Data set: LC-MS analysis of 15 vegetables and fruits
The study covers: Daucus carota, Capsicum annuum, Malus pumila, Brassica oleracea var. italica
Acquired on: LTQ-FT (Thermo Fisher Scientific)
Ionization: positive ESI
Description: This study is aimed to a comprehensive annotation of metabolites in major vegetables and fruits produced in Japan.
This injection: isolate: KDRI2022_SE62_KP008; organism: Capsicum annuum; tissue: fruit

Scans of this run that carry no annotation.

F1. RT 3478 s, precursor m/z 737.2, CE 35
Peak	mz	int
1	718.4	100
2	692.4	51
3	690.5	18
4	623.7	31
5	619.2	11
6	593.4	16
7	570.7	11
8	540.5	30
9	434.0	15
10	429.5	50
11	381.5	17
12	375.3	22
13	335.6	17
14	324.2	12
15	307.5	43
16	303.3	12
17	283.1	11
18	261.1	15

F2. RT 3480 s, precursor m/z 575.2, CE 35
Peak	mz	int
1	557.4	100
2	539.5	18
3	531.2	27
4	465.3	21
5	429.3	54
6	413.3	22
7	411.3	27
8	401.4	23
9	393.3	32
10	375.3	14
11	367.5	15
12	325.3	21
13	323.3	15
14	299.2	28
15	283.2	18
16	281.3	22
17	276.1	18
18	269.2	21

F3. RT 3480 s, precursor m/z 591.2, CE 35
Peak	mz	int
1	573.2	59
2	572.4	100
3	560.5	47
4	544.6	57
5	537.3	50
6	499.4	64
7	434.0	96
8	369.5	50
9	349.3	41
10	347.4	83
11	329.1	30
12	311.2	30
13	309.7	56
14	307.4	43
15	283.3	49
16	278.4	33
17	259.2	37
18	171.1	35

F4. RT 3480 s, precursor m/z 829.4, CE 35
Peak	mz	int
1	811.3	26
2	810.7	5
3	723.4	88
4	619.2	6
5	483.3	6
6	474.2	63
7	439.4	5
8	356.2	35
9	355.3	9
10	338.2	11
11	312.5	6
12	310.1	6
13	293.1	27
14	265.0	8
15	250.2	100

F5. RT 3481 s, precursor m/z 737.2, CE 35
Peak	mz	int
1	719.4	54
2	718.3	100
3	633.8	30
4	591.2	24
5	588.4	25
6	570.4	41
7	540.7	29
8	538.4	21
9	486.6	21
10	445.3	28
11	428.8	30
12	409.3	25
13	358.1	22
14	319.2	22
15	315.1	29
16	272.3	22
17	257.2	25
18	253.2	34

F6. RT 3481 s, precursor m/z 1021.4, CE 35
Peak	mz	int
1	1003.2	15
2	959.3	16
3	922.8	39
4	890.0	100
5	846.6	33
6	790.2	28
7	738.7	21
8	678.4	19
9	677.8	19

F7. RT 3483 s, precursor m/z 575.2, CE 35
Peak	mz	int
1	557.5	91
2	539.3	34
3	531.2	22
4	497.4	21
5	429.1	100
6	413.3	57
7	411.3	92
8	393.3	45
9	306.6	24
10	289.1	20
11	283.2	46
12	281.1	25
13	279.3	22
14	269.2	21
15	227.1	26
16	223.1	32
17	215.2	38
18	209.2	34

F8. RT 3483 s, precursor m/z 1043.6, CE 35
Peak	mz	int
1	999.6	100
2	827.8	36
3	615.2	54

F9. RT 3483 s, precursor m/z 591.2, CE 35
Peak	mz	int
1	591.4	28
2	573.5	100
3	549.4	41
4	537.2	40
5	534.3	52
6	471.4	42
7	463.2	48
8	438.2	33
9	433.4	34
10	429.3	46
11	423.1	36
12	393.6	29
13	383.1	33
14	347.1	37
15	309.4	37
16	290.1	34
17	241.1	41
18	168.8	40

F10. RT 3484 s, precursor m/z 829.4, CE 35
Peak	mz	int
1	811.4	29
2	723.4	100
3	619.3	4
4	483.3	6
5	474.2	58
6	457.1	5
7	356.2	34
8	355.3	7
9	338.2	9
10	310.2	10
11	309.1	5
12	293.0	33
13	265.1	8
14	250.1	100

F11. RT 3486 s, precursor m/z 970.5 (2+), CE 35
Peak	mz	int
1	934.7	42
2	929.6	97
3	899.8	47
4	888.6	92
5	825.6	42
6	809.4	83
7	728.2	100
8	697.3	36
9	663.9	39
10	547.0	68

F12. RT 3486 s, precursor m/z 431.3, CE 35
Peak	mz	int
1	414.4	100
2	413.4	12
3	396.1	58
4	378.4	25
5	368.4	16
6	302.2	11
7	286.1	33
8	285.2	21
9	284.2	24
10	283.3	25
11	268.3	15
12	267.2	11
13	257.5	16
14	256.3	12
15	255.5	12
16	230.1	18
17	173.1	14
18	160.3	13

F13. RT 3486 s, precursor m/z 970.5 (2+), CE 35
Peak	mz	int
1	970.6	80
2	952.2	86
3	756.4	75
4	656.8	81
5	653.4	88
6	524.5	81
7	404.0	100
8	348.2	41

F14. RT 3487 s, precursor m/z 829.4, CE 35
Peak	mz	int
1	811.5	41
2	783.6	7
3	723.5	100
4	483.3	5
5	474.3	53
6	386.8	4
7	356.2	30
8	338.2	8
9	293.1	8
10	265.2	4
11	250.2	46

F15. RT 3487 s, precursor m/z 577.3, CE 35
Peak	mz	int
1	559.3	100
2	541.4	30
3	523.6	24
4	431.3	87
5	427.4	12
6	413.3	64
7	395.2	62
8	389.5	13
9	375.4	12
10	367.4	14
11	341.2	29
12	311.5	14
13	285.2	28
14	283.3	21
15	265.3	12
16	255.1	12
17	184.8	16
18	173.2	17

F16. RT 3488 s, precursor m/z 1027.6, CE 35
Peak	mz	int
1	1027.8	44
2	864.7	19
3	744.5	32
4	702.7	42
5	701.5	38
6	685.4	100
7	666.6	15
8	508.1	31

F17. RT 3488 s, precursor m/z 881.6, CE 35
Peak	mz	int
1	863.5	37
2	845.3	10
3	827.7	5
4	719.4	38
5	703.5	5
6	701.6	100
7	701.0	15
8	699.7	4
9	683.5	18
10	665.4	11
11	639.5	9
12	573.5	12
13	571.5	8
14	555.4	4
15	553.5	8
16	373.5	5

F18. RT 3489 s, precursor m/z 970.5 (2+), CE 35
Peak	mz	int
1	1433.2	18
2	1044.7	19
3	970.5	20
4	953.6	18
5	939.5	100
6	895.0	20
7	809.8	32
8	679.3	64
9	629.9	14
10	621.6	20
11	613.4	65
12	569.5	28
13	566.2	47
14	468.6	50
15	458.6	26
16	439.8	73
17	375.7	31
18	291.1	18

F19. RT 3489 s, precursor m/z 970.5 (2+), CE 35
Peak	mz	int
1	1516.9	19
2	1168.4	100
3	970.3	60
4	953.6	5
5	934.5	27
6	926.3	46
7	881.8	12
8	862.8	17
9	819.7	13
10	790.4	17
11	735.8	17
12	726.0	9
13	661.4	26
14	617.1	8
15	560.6	7
16	533.2	11
17	485.4	37
18	283.4	23

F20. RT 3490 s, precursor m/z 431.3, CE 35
Peak	mz	int
1	414.4	100
2	413.8	47
3	396.3	80
4	378.4	31
5	340.2	14
6	286.2	41
7	285.1	11
8	284.2	15
9	268.3	25
10	267.2	11
11	266.2	10
12	258.3	20
13	257.3	10
14	256.2	17
15	230.2	15
16	190.2	16
17	189.1	13
18	149.0	10

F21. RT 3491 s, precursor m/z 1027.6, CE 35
Peak	mz	int
1	1027.6	63
2	984.5	41
3	924.6	91
4	880.7	28
5	864.6	100
6	846.6	73
7	767.5	75
8	746.7	61
9	701.4	51
10	649.4	13

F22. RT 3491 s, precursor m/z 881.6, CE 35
Peak	mz	int
1	863.4	35
2	845.5	9
3	719.6	35
4	703.5	6
5	701.4	100
6	700.8	8
7	683.6	18
8	682.9	6
9	665.5	6
10	619.4	4
11	573.5	4
12	571.6	5

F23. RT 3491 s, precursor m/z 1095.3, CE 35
Peak	mz	int
1	1095.4	21
2	1070.4	84
3	1051.6	20
4	1009.4	90
5	843.2	92
6	790.4	62
7	771.9	54
8	630.1	63
9	615.3	51
10	589.5	100
11	575.4	31
12	551.2	85
13	379.4	39
14	359.1	24
15	317.2	14

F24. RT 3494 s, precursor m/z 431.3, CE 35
Peak	mz	int
1	413.2	100
2	395.3	59
3	377.2	14
4	369.2	13
5	367.3	7
6	313.2	5
7	301.2	11
8	285.2	23
9	283.1	12
10	267.2	15
11	257.1	21
12	255.3	6
13	229.1	10
14	227.2	6
15	189.1	14
16	187.1	7
17	173.1	12
18	159.0	6

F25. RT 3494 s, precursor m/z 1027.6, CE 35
Peak	mz	int
1	1009.7	47
2	967.9	19
3	665.8	92
4	523.3	100

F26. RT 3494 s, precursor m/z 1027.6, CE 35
Peak	mz	int
1	757.6	72
2	713.6	100
3	508.3	64
4	445.2	64

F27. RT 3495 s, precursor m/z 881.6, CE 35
Peak	mz	int
1	863.6	33
2	845.5	7
3	837.3	4
4	719.6	27
5	718.9	5
6	703.5	5
7	701.4	100
8	683.4	15
9	665.5	10
10	647.4	7
11	619.3	4
12	573.4	8
13	553.5	7

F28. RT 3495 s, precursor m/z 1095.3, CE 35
Peak	mz	int
1	1050.8	17
2	1007.8	17
3	779.5	61
4	776.4	41
5	771.3	100
6	676.5	29
7	627.4	15
8	461.2	34

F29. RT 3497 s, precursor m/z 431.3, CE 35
Peak	mz	int
1	413.2	100
2	395.2	61
3	377.3	20
4	369.2	13
5	367.2	9
6	301.3	11
7	285.2	34
8	283.3	8
9	267.2	18
10	265.1	6
11	257.1	22
12	255.1	7
13	229.2	13
14	227.1	8
15	189.1	16
16	187.2	9
17	173.0	12
18	159.0	6

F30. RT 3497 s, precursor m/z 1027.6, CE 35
Peak	mz	int
1	986.0	34
2	984.3	12
3	973.3	19
4	966.9	41
5	881.6	56
6	744.1	27
7	735.7	46
8	703.3	100
9	651.1	16
10	541.4	21
11	411.4	14

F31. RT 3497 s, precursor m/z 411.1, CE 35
Peak	mz	int
1	393.2	100
2	383.5	5
3	375.3	13
4	369.5	8
5	365.4	16
6	351.4	4
7	311.1	5
8	309.2	6
9	301.4	5
10	283.4	6
11	259.2	5
12	249.2	12
13	233.5	5
14	226.9	5
15	211.3	6
16	209.1	4
17	168.1	5
18	145.0	4

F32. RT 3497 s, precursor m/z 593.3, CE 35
Peak	mz	int
1	575.6	41
2	574.9	100
3	545.4	57
4	479.5	42
5	473.4	36
6	447.1	58
7	429.3	44
8	337.5	30
9	325.3	30
10	310.3	57
11	297.4	61
12	285.1	29
13	267.1	40
14	247.2	27
15	232.2	27
16	221.4	52
17	213.2	31
18	196.9	25

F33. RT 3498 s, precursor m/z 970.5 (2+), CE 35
Peak	mz	int
1	970.8	100
2	825.6	72
3	671.7	32

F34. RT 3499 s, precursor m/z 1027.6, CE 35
Peak	mz	int
1	1027.7	80
2	1009.1	29
3	919.3	24
4	711.4	57
5	412.0	100

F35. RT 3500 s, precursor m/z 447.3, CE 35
Peak	mz	int
1	429.3	100
2	411.3	25
3	393.3	16
4	301.2	30
5	285.2	7
6	283.3	33
7	281.3	8
8	273.3	19
9	271.2	6
10	265.3	11
11	255.2	36
12	243.0	6
13	227.1	18
14	225.0	7
15	201.1	6
16	199.1	7
17	175.1	5
18	159.1	8

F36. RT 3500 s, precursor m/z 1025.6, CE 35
Peak	mz	int
1	937.5	33
2	793.4	100
3	575.3	24
4	487.4	60
5	405.4	33
6	347.0	39
7	335.1	80

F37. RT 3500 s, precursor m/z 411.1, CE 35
Peak	mz	int
1	393.3	100
2	392.2	7
3	369.3	6
4	367.3	6
5	365.2	23
6	357.2	8
7	299.1	12
8	291.3	8
9	279.3	6
10	263.4	15
11	253.0	8
12	251.5	6
13	243.0	6
14	226.9	7
15	208.9	6
16	185.0	11
17	177.3	6
18	171.1	8

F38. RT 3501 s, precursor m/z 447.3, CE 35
Peak	mz	int
1	429.3	100
2	411.2	31
3	393.3	18
4	367.3	6
5	301.2	35
6	285.2	7
7	283.3	24
8	273.3	17
9	265.2	7
10	257.2	6
11	255.2	30
12	245.2	8
13	227.1	27
14	225.2	7
15	199.1	5
16	189.2	6
17	187.2	5
18	161.1	7

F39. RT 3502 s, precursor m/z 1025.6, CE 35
Peak	mz	int
1	893.8	44
2	879.8	86
3	861.3	44
4	737.1	40
5	701.4	37
6	699.6	21
7	671.5	61
8	589.7	37
9	571.6	48
10	509.7	28
11	429.3	100
12	415.6	56

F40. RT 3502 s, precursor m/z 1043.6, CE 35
Peak	mz	int
1	1000.4	37
2	981.6	100
3	760.9	50

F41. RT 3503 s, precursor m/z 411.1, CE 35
Peak	mz	int
1	393.4	100
2	392.5	40
3	375.3	14
4	368.9	6
5	365.4	14
6	337.2	6
7	329.3	7
8	327.3	6
9	321.2	6
10	303.4	6
11	295.4	7
12	255.4	9
13	251.1	8
14	227.0	6
15	223.2	8
16	159.0	6
17	157.0	7
18	141.6	11

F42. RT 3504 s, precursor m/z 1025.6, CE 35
Peak	mz	int
1	1025.6	51
2	1007.8	88
3	1006.8	57
4	879.4	52
5	861.5	93
6	825.3	35
7	810.1	43
8	780.8	44
9	737.2	87
10	715.3	39
11	699.6	100
12	653.4	42
13	575.5	41
14	471.4	46
15	457.1	73
16	429.1	74
17	372.3	34
18	317.3	64

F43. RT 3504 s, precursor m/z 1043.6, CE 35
Peak	mz	int
1	1043.2	36
2	999.7	100
3	985.3	6
4	984.7	17
5	983.7	10
6	981.7	17
7	957.9	7
8	927.6	16
9	799.4	15
10	733.4	11
11	719.3	15
12	717.1	12
13	708.6	14
14	675.3	20
15	613.4	19
16	589.6	10
17	549.5	19
18	359.5	20

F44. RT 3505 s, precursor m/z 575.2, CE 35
Peak	mz	int
1	557.5	100
2	556.5	27
3	429.4	46
4	413.3	20
5	411.3	32
6	393.4	24
7	375.3	20
8	367.4	17
9	365.3	17
10	285.3	16
11	283.3	22
12	275.0	15
13	273.2	18
14	255.1	50
15	237.2	18
16	227.2	31
17	213.1	17
18	185.0	15

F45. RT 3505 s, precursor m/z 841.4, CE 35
Peak	mz	int
1	823.2	100
2	813.3	21
3	805.6	30
4	679.4	48
5	661.1	24
6	643.5	21
7	615.2	27
8	575.4	47
9	539.3	34
10	533.0	52
11	431.1	26
12	413.0	56
13	393.3	21
14	347.5	34
15	320.9	35
16	285.2	90
17	283.3	31
18	267.0	21

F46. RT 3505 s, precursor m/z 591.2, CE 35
Peak	mz	int
1	573.2	100
2	547.2	18
3	429.2	51
4	427.4	47
5	422.3	59
6	410.8	21
7	365.5	82
8	335.2	36
9	311.4	21
10	297.4	20
11	295.3	46
12	283.4	18
13	237.1	48
14	227.3	39
15	202.7	20
16	201.1	38
17	185.3	20
18	179.2	17

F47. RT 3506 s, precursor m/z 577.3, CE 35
Peak	mz	int
1	559.5	100
2	558.6	19
3	540.7	12
4	523.3	16
5	455.1	20
6	445.6	10
7	431.2	54
8	429.5	10
9	413.2	58
10	395.3	51
11	369.1	13
12	339.3	15
13	313.5	10
14	299.3	10
15	295.3	12
16	267.3	32
17	257.2	13
18	253.3	13

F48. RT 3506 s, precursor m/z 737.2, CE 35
Peak	mz	int
1	719.5	6
2	683.4	6
3	665.3	7
4	626.4	4
5	592.3	8
6	575.9	6
7	574.5	100
8	573.7	7
9	479.6	8
10	467.2	5
11	447.3	6
12	399.7	6
13	301.1	7
14	224.9	5

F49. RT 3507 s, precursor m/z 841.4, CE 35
Peak	mz	int
1	823.4	93
2	805.3	19
3	787.3	15
4	695.5	16
5	679.2	57
6	643.5	20
7	533.1	19
8	515.2	17
9	487.3	16
10	475.4	19
11	441.2	13
12	413.2	100
13	395.5	13
14	387.1	16
15	357.2	13
16	309.4	18
17	285.2	27
18	255.0	14

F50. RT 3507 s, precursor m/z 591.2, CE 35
Peak	mz	int
1	572.2	49
2	547.2	20
3	483.5	22
4	482.5	26
5	463.2	34
6	449.6	22
7	429.5	51
8	421.3	21
9	418.5	36
10	337.5	37
11	335.2	29
12	320.0	95
13	308.5	34
14	292.3	58
15	285.2	30
16	279.1	18
17	227.3	100
18	209.0	39

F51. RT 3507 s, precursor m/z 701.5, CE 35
Peak	mz	int
1	683.5	100
2	665.5	13
3	657.8	10
4	647.3	11
5	645.6	13
6	571.6	23
7	555.5	31
8	553.7	32
9	521.6	17
10	511.3	25
11	375.1	13
12	364.9	11
13	363.2	16
14	349.6	12
15	323.2	14
16	265.3	13
17	259.3	12
18	215.2	16

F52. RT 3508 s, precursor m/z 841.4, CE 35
Peak	mz	int
1	823.3	100
2	679.4	68
3	678.6	33
4	661.3	51
5	643.1	49
6	575.3	69
7	539.2	29
8	533.2	28
9	447.4	28
10	431.2	21
11	413.2	57
12	409.2	23
13	393.4	20
14	383.4	19
15	373.3	21
16	284.9	54
17	279.2	19
18	257.1	23

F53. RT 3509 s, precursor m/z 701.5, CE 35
Peak	mz	int
1	683.6	100
2	665.5	40
3	647.4	23
4	621.3	9
5	573.5	25
6	553.5	25
7	511.5	7
8	497.4	11
9	475.8	11
10	435.4	8
11	405.3	10
12	381.3	11
13	361.1	8
14	343.4	11
15	283.5	8
16	267.2	10
17	229.3	8
18	215.1	10

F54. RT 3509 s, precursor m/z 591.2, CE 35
Peak	mz	int
1	591.2	33
2	573.1	100
3	560.6	12
4	547.1	35
5	531.3	10
6	520.1	15
7	429.5	10
8	411.3	26
9	366.3	20
10	362.4	35
11	359.2	11
12	337.7	24
13	309.4	28
14	302.3	21
15	272.3	18
16	265.2	15
17	253.2	8
18	235.5	20

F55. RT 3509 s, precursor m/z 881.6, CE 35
Peak	mz	int
1	864.6	41
2	863.6	17
3	846.6	6
4	838.3	5
5	720.5	35
6	719.4	15
7	702.6	100
8	701.5	58
9	684.6	7
10	666.5	10
11	574.6	14
12	573.4	4
13	567.5	4
14	556.5	6

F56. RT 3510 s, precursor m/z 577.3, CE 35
Peak	mz	int
1	559.4	100
2	558.7	35
3	541.3	27
4	540.5	14
5	523.4	26
6	431.3	40
7	413.1	22
8	403.2	9
9	395.4	15
10	377.2	10
11	349.5	14
12	301.3	14
13	297.3	15
14	287.2	13
15	285.2	24
16	273.2	13
17	239.0	11
18	188.9	11

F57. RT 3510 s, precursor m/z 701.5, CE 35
Peak	mz	int
1	683.5	100
2	665.5	58
3	631.4	15
4	611.8	11
5	583.6	15
6	571.5	28
7	555.5	10
8	553.5	45
9	539.5	12
10	521.5	12
11	503.4	16
12	403.2	17
13	325.6	11
14	321.3	13
15	317.4	14
16	307.1	13
17	267.1	24
18	213.0	17

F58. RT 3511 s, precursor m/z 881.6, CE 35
Peak	mz	int
1	864.5	31
2	863.4	10
3	846.3	4
4	838.5	7
5	720.5	33
6	719.5	17
7	718.9	6
8	702.5	100
9	701.5	50
10	684.6	13
11	683.6	8
12	666.6	6
13	640.5	4
14	604.4	6
15	574.5	10
16	573.5	5
17	572.6	4
18	321.4	4

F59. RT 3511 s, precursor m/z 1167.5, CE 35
Peak	mz	int
1	1017.2	100
2	1005.5	21
3	901.2	35
4	748.4	42
5	729.4	14
6	701.2	21
7	587.9	19
8	567.8	54

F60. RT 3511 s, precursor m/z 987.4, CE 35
Peak	mz	int
1	969.2	100
2	943.5	73
3	932.9	36
4	927.0	35
5	737.5	25
6	661.2	32
7	576.4	35
8	573.6	45
9	539.0	32
10	535.1	33
11	506.4	32
12	505.2	33
13	413.6	48
14	388.7	31
15	377.4	36
16	349.2	31
17	309.3	51
18	297.0	24
